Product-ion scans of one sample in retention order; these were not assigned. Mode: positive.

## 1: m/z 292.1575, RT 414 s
56.9653 10
84.0808 5
90.9767 25
143.0940 7
202.1068 5
224.9268 6
227.0956 40
228.0985 7
233.9181 9
245.1064 26
251.1318 6
262.9195 6
269.1424 100
287.1527 62

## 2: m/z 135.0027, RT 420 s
56.9653 6
62.0243 3
71.0294 100
72.0283 4
80.0345 22
83.0381 21
84.9598 75
91.0007 3
92.9498 6
94.0451 3
102.9703 16
107.0853 4
120.9808 9
123.9640 3

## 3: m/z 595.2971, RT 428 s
133.0650 3
287.0342 11
305.0455 28
361.1093 2
419.1307 3
475.1954 14
493.2033 3
513.2434 7
531.2607 2
549.2650 35
550.2680 3
567.2759 100
568.2798 11
585.2794 2

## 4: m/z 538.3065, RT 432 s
419.1292 1
441.2169 16
497.2787 100
498.2810 13
511.2123 5

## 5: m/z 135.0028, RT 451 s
56.9652 3
64.9277 3
71.0294 100
72.0280 6
80.0345 25
83.0382 18
84.9598 16
86.0966 3
91.0008 8
94.0451 3
102.9701 3
105.0695 3
123.9647 3
135.0029 3

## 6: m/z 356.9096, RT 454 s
57.0703 2
84.0036 1
90.9766 100
93.0705 1
95.0855 2
107.0854 1
121.1015 2
184.0739 2
220.9346 50
284.0838 1
288.9215 21
296.8675 1
320.8594 9
338.8692 3

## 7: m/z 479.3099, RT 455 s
55.0266 2
57.0862 2
103.9845 4
109.9455 2
226.7683 2
351.2287 5
404.8545 3
461.3039 20
461.3600 3
461.8669 3
479.3113 100

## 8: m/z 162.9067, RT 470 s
71.8794 3
84.9598 7
89.9065 3
105.0334 100
113.9639 5
131.9747 3

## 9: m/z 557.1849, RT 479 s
89.0596 7
167.9072 7
275.1104 36
319.1362 11
557.1867 100

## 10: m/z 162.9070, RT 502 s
105.0336 100
113.9638 5

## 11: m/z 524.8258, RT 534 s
125.9681 4
129.9364 5
154.0358 4
166.7957 5
184.8887 100
252.8760 97
320.8620 34
355.2254 5
417.9342 5

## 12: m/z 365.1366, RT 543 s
62.9821 8
63.0819 4
78.9860 5
90.9767 44
92.9807 6
129.9877 69
158.9644 10
160.9680 9
184.8896 34
300.8846 31
365.1354 100

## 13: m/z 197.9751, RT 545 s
54.9779 5
62.9821 100
64.9381 5
90.9766 9
129.9876 93
148.9558 6
191.0381 5

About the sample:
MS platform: Q Exactive
Study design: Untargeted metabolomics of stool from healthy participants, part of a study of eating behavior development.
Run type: blank
Method: C18 RP-UHPLC, Q Exactive, positive mode
Study: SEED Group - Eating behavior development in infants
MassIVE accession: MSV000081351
